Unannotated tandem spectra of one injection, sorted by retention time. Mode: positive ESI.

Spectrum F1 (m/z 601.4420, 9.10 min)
165.092 7
207.099 6
233.116 6
307.192 8
317.134 7
317.171 100
318.175 22
319.187 52
320.190 6
347.218 10
411.361 83
412.363 31
545.440 7
601.442 26

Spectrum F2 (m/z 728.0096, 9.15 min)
115.110 14
173.153 25
231.197 5
262.255 5
294.133 9
419.245 6
445.261 6
477.318 5
487.324 5
488.331 5
679.453 5
725.531 8
725.588 7
728.010 100

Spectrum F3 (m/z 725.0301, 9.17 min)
99.083 30
115.112 29
173.154 100
174.156 20
175.131 23
231.196 47
233.175 28
262.253 18
371.241 23
387.276 20
429.281 38
721.523 19
722.523 20
723.511 23

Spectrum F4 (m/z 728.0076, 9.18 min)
115.111 7
173.154 19
195.097 7
227.127 8
231.195 7
251.151 7
289.241 7
369.262 6
391.239 7
405.268 6
419.239 6
430.291 6
445.263 13
728.010 100

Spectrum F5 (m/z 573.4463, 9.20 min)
111.119 4
177.167 6
261.147 91
262.149 8
411.361 100
412.364 45
413.366 9
573.448 32

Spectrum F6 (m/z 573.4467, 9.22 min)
151.076 4
187.148 4
195.098 4
237.146 6
261.146 100
262.149 17
275.160 8
289.177 11
411.362 40
412.364 15
413.369 7
571.421 5
573.449 27

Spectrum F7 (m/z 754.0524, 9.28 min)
115.112 33
117.091 22
133.086 22
173.155 100
174.156 19
231.196 72
233.177 32
269.248 17
289.241 18
311.231 20
371.238 20
429.286 23
618.451 16
751.600 20

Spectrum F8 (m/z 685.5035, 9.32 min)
133.087 10
167.055 5
177.113 7
317.175 8
347.224 5
355.075 5
359.031 8
401.231 100
402.232 29
403.240 8
429.091 5
683.487 6
683.563 5
685.504 43

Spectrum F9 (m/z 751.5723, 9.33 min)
115.111 32
117.092 26
173.154 100
175.132 20
227.199 16
231.195 29
233.174 25
234.174 11
255.230 20
269.248 33
311.218 21
445.312 12
748.534 14
749.544 34

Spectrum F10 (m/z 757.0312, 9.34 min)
115.112 7
117.087 7
173.132 6
173.153 9
185.132 6
231.192 6
233.178 7
255.231 15
371.246 8
419.236 6
429.291 6
471.301 7
754.588 7
757.028 100

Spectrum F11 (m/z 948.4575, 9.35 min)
89.059 43
119.052 52
133.086 100
147.046 65
148.049 22
159.101 25
163.078 65
177.111 49
189.095 27
207.104 77
208.104 19
251.130 47
299.062 18
948.457 24

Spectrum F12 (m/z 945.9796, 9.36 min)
89.060 29
115.075 20
119.052 51
133.085 100
147.047 41
159.102 20
163.078 36
167.054 17
177.111 35
189.093 18
207.104 67
239.093 19
251.130 41
355.068 26

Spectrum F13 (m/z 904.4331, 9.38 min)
89.059 62
115.075 37
119.052 85
133.086 100
145.066 20
147.047 53
163.079 47
177.112 51
189.093 33
207.104 79
221.139 21
233.120 20
251.131 61
901.652 21

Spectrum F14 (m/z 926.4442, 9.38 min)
89.059 38
119.052 53
133.086 100
145.067 17
147.046 47
163.078 53
167.054 23
177.111 56
189.092 31
207.105 61
233.120 22
233.175 21
251.131 28
299.061 23

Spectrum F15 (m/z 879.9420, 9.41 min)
89.060 35
115.075 21
119.052 39
133.085 100
147.047 57
159.100 23
163.079 49
177.112 27
189.095 24
207.105 81
239.094 32
251.132 34
355.073 21
359.023 20

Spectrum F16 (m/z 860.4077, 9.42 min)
89.059 57
119.053 61
133.086 100
145.069 33
147.047 61
159.103 30
163.077 55
165.058 29
177.112 62
189.094 54
207.105 91
239.095 43
251.131 55
355.071 29

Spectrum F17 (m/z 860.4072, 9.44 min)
89.060 32
115.076 64
119.052 62
133.085 100
147.048 47
157.126 29
163.079 83
167.056 32
177.112 50
189.094 38
207.106 53
251.131 42
355.069 31
857.609 31

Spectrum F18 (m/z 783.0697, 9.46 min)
115.112 33
117.091 42
173.153 100
174.145 15
175.133 18
231.195 39
233.172 32
345.211 14
371.241 16
485.347 15
499.260 14
501.275 23
733.542 15
781.557 14

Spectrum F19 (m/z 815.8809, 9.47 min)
89.059 60
119.052 78
133.088 57
147.046 71
163.078 74
167.054 36
177.113 68
207.105 65
225.044 43
239.096 45
251.131 100
503.301 33
812.581 36
813.578 82

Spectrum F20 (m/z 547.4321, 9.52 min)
263.162 100
264.165 18
547.433 17

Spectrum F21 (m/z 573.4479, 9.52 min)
124.091 5
193.090 5
227.197 7
233.115 100
234.119 18
251.122 7
261.144 5
263.163 34
264.163 9
289.175 8
291.192 23
292.197 5
369.201 5
573.449 36

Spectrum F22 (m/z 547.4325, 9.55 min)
263.161 100
264.165 18
547.430 14

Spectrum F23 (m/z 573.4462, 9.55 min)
153.127 5
227.201 5
231.105 7
233.114 100
234.118 19
235.130 8
261.144 7
263.161 63
264.167 9
291.190 8
473.398 5
571.425 11
571.507 7
573.448 38

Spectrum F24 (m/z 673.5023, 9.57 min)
261.148 7
283.261 8
331.157 7
333.168 23
335.181 10
345.212 7
347.219 8
361.235 11
363.212 20
373.234 9
377.234 8
389.229 21
671.495 23
673.504 100

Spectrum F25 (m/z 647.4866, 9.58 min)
191.107 9
281.248 9
309.275 8
317.173 13
318.176 21
333.205 8
348.225 9
361.207 10
361.223 12
363.217 26
364.222 8
644.528 13
645.478 31
647.488 100

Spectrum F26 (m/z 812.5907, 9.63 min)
101.059 30
115.111 58
167.107 27
173.153 100
175.131 50
227.200 61
231.192 35
233.175 40
255.233 30
283.259 75
313.206 27
485.282 29
503.299 31
810.607 37

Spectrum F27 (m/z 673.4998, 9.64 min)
279.232 6
333.166 12
335.182 5
345.238 14
347.222 8
359.153 4
363.213 15
364.226 4
389.231 9
416.285 6
670.960 4
671.483 13
671.520 21
673.500 100

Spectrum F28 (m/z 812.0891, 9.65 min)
115.112 16
116.116 9
117.089 12
173.153 100
227.197 17
231.193 35
233.174 20
283.265 14
311.289 12
371.238 20
375.240 9
443.284 10
487.316 10
531.330 10

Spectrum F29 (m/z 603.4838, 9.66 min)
217.122 4
261.146 61
262.149 22
263.161 100
264.164 14
289.178 6
309.278 6
345.204 7
347.219 17
601.479 26

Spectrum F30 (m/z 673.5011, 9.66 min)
123.115 13
153.087 12
165.085 14
283.260 16
307.263 23
333.167 47
334.169 20
345.190 10
345.246 11
361.229 18
363.214 17
389.230 16
671.519 31
673.502 100

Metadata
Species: Homo sapiens
MS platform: maXis
Preparation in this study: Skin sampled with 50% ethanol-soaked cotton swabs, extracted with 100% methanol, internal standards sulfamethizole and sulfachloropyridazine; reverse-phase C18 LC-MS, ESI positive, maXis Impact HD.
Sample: time: clinic visit; side: Right; method: reverse phase C18, ESI positive, maXis Impact HD; clinical group: transplant recipients, chronic illness; material: hand skin swab; extract: methanol 100%; treatment: immunosuppressant therapy after organ transplant
Title: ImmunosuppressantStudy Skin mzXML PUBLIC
